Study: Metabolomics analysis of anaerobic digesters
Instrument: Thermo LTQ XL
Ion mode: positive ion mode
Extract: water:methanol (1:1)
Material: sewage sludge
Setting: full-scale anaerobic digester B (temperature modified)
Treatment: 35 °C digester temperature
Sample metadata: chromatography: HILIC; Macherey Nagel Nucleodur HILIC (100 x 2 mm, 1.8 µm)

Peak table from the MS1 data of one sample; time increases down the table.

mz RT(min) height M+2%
247.454 15.08 1.2e4 -
163.968 15.08 9.3e3 -
286.098 15.08 9.0e3 -
124.086 15.10 3.2e4 -
326.067 15.10 2.1e4 -
269.101 15.10 1.1e4 -
104.107 15.10 8.8e3 -
463.303 15.10 8.3e3 -
130.492 15.11 2.0e4 -
217.105 15.11 9.2e3 -
164.107 15.14 1.1e5 -
164.103 15.14 5.0e4 -
286.120 15.14 2.4e4 -
114.091 15.14 2.3e4 -
325.072 15.14 2.2e4 -
130.157 15.14 1.1e4 -
79.988 15.14 1.1e4 -
98.975 15.15 3.4e4 -
286.107 15.15 2.2e4 -
294.929 15.15 2.1e4 -
309.098 15.15 1.7e4 -
286.123 15.15 1.2e4 -
759.977 15.15 1.1e4 -
310.092 15.15 1.0e4 -
102.034 15.15 8.6e3 -
104.992 15.17 2.6e4 -
286.102 15.17 1.1e4 -
158.985 15.18 2.5e4 -
163.132 15.18 1.3e4 -
66.150 15.18 1.1e4 -
603.183 15.21 1.2e4 -
611.788 15.21 1.2e4 -
259.060 15.21 9.8e3 -
261.047 15.23 1.1e4 -
114.091 15.26 2.6e4 -
158.986 15.26 2.3e4 -
289.113 15.26 1.0e4 -
620.392 15.26 9.6e3 -
98.975 15.27 3.5e4 -
256.952 15.27 1.7e4 -
104.107 15.27 9.9e3 -
200.036 15.27 9.1e3 -
200.996 15.29 2.5e4 -
602.981 15.29 2.0e4 -
288.116 15.29 1.4e4 -
75.099 15.29 1.1e4 -
100.112 15.29 9.8e3 -
200.034 15.29 9.6e3 -
479.276 15.29 8.8e3 -
325.072 15.30 2.7e4 -
167.110 15.30 1.5e4 -
162.989 15.30 9.6e3 -
81.987 15.32 3.5e4 -
268.103 15.32 1.9e4 -
419.276 15.32 1.5e4 -
211.505 15.32 1.1e4 -
158.984 15.33 2.1e4 -
194.729 15.33 9.4e3 -
123.091 15.35 3.3e5 -
326.067 15.35 2.3e4 -
200.019 15.36 3.8e4 -
192.052 15.38 1.6e4 -
200.011 15.38 1.4e4 -
81.987 15.39 3.0e4 -
196.918 15.39 2.8e4 -
77.004 15.39 1.1e4 -
101.071 15.41 3.4e4 -
200.027 15.41 3.1e4 -
99.091 15.41 2.9e4 -
164.120 15.41 2.1e4 -
267.171 15.41 9.6e3 -
89.071 15.41 9.5e3 -
164.106 15.42 1.0e5 -
268.097 15.42 3.0e4 -
262.042 15.42 2.0e4 -
164.140 15.42 2.0e4 -
114.091 15.42 1.8e4 -
166.116 15.42 9.6e3 -
354.907 15.44 3.8e4 -
166.114 15.44 2.4e4 -
449.216 15.44 1.3e4 -
158.981 15.44 1.3e4 -
200.018 15.47 4.6e4 -
286.108 15.47 2.3e4 -
286.121 15.47 2.1e4 -
130.161 15.47 1.6e4 -
419.276 15.47 1.6e4 -
158.001 15.47 8.6e3 -
139.990 15.48 1.6e4 -
135.101 15.48 8.3e3 -
146.093 15.49 3.4e4 -
98.975 15.49 3.2e4 -
325.073 15.49 2.6e4 -
255.939 15.49 2.3e4 -
104.107 15.49 1.4e4 -
771.234 15.49 1.0e4 -
155.154 15.49 9.1e3 -
120.966 15.51 4.4e4 -
294.895 15.51 1.7e4 -
211.505 15.51 1.4e4 -
200.031 15.51 1.3e4 -
320.978 15.51 1.2e4 -
65.019 15.51 1.2e4 -
123.091 15.52 3.5e5 -
166.106 15.52 2.5e5 -
149.117 15.52 1.4e4 -
305.087 15.52 1.3e4 -
200.014 15.52 1.3e4 -
158.987 15.54 1.8e4 -
256.945 15.54 1.8e4 -
297.965 15.55 4.3e4 -
178.125 15.55 3.9e4 -
90.525 15.55 2.0e4 -
309.099 15.55 1.5e4 -
240.015 15.55 1.3e4 -
262.981 15.55 1.1e4 -
218.974 15.55 8.6e3 -
83.060 15.55 8.4e3 -
151.096 15.57 2.3e4 -
96.921 15.58 1.3e4 -
223.010 15.58 8.4e3 -
124.087 15.60 2.2e4 -
204.141 15.60 2.1e4 -
146.095 15.60 1.7e4 -
256.950 15.60 1.5e4 -
164.107 15.61 1.3e5 -
164.114 15.61 8.0e4 -
101.071 15.61 2.0e4 -
164.140 15.61 1.8e4 -
267.172 15.63 1.3e4 -
159.015 15.63 1.2e4 -
324.061 15.63 1.1e4 -
629.399 15.64 1.6e4 -
176.139 15.64 1.2e4 -
282.013 15.64 1.1e4 -
164.116 15.66 3.5e4 -
139.987 15.67 1.2e4 -
105.042 15.67 1.1e4 -
289.113 15.67 1.0e4 -
158.981 15.67 9.7e3 -
164.098 15.69 1.6e4 -
98.975 15.70 2.1e4 -
61.047 15.70 1.3e4 -
158.996 15.72 3.3e5 -
104.992 15.72 9.9e3 -
200.028 15.73 2.6e4 -
247.454 15.73 1.2e4 -
196.902 15.73 1.1e4 -
164.093 15.73 9.3e3 -
200.018 15.75 2.5e4 -
286.107 15.75 1.9e4 -
164.140 15.75 1.6e4 -
449.216 15.75 1.3e4 -
200.031 15.75 1.2e4 -
243.287 15.75 1.1e4 -
118.086 15.76 2.3e4 -
164.099 15.76 1.5e4 -
193.142 15.76 1.4e4 -
130.492 15.78 1.4e4 -
64.016 15.78 9.9e3 -
185.021 15.78 9.2e3 -
262.041 15.79 1.2e4 -
98.975 15.81 2.2e4 -
325.073 15.81 2.1e4 -
282.013 15.81 1.3e4 -
326.067 15.82 1.9e4 -
288.118 15.82 1.8e4 -
200.031 15.82 1.2e4 -
638.203 15.82 9.0e3 -
164.119 15.85 2.2e4 -
256.952 15.85 9.3e3 -
158.012 15.86 1.6e5 -
112.895 15.86 1.7e4 -
463.302 15.86 1.3e4 -
104.992 15.86 1.1e4 -
647.208 15.88 2.3e4 -
324.060 15.88 1.1e4 -
135.101 15.88 1.0e4 -
183.061 15.89 1.5e4 -
240.015 15.89 1.2e4 -
114.091 15.92 2.4e4 -
80.993 15.92 1.0e4 -
638.404 15.94 1.1e4 -
256.939 15.97 1.5e5 -
87.091 15.97 1.0e5 -
242.284 15.97 6.9e4 -
146.094 15.97 5.6e4 -
105.042 15.97 3.1e4 -
200.019 15.97 3.1e4 -
77.071 15.97 3.0e4 -
254.938 15.97 2.8e4 -
124.095 15.97 2.4e4 -
620.794 15.97 2.1e4 -
192.544 15.97 2.1e4 -
139.990 15.97 2.1e4 -
138.938 15.97 2.1e4 -
82.970 15.97 2.0e4 -
158.983 15.97 1.8e4 -
159.999 15.97 1.8e4 -
793.248 15.97 1.6e4 -
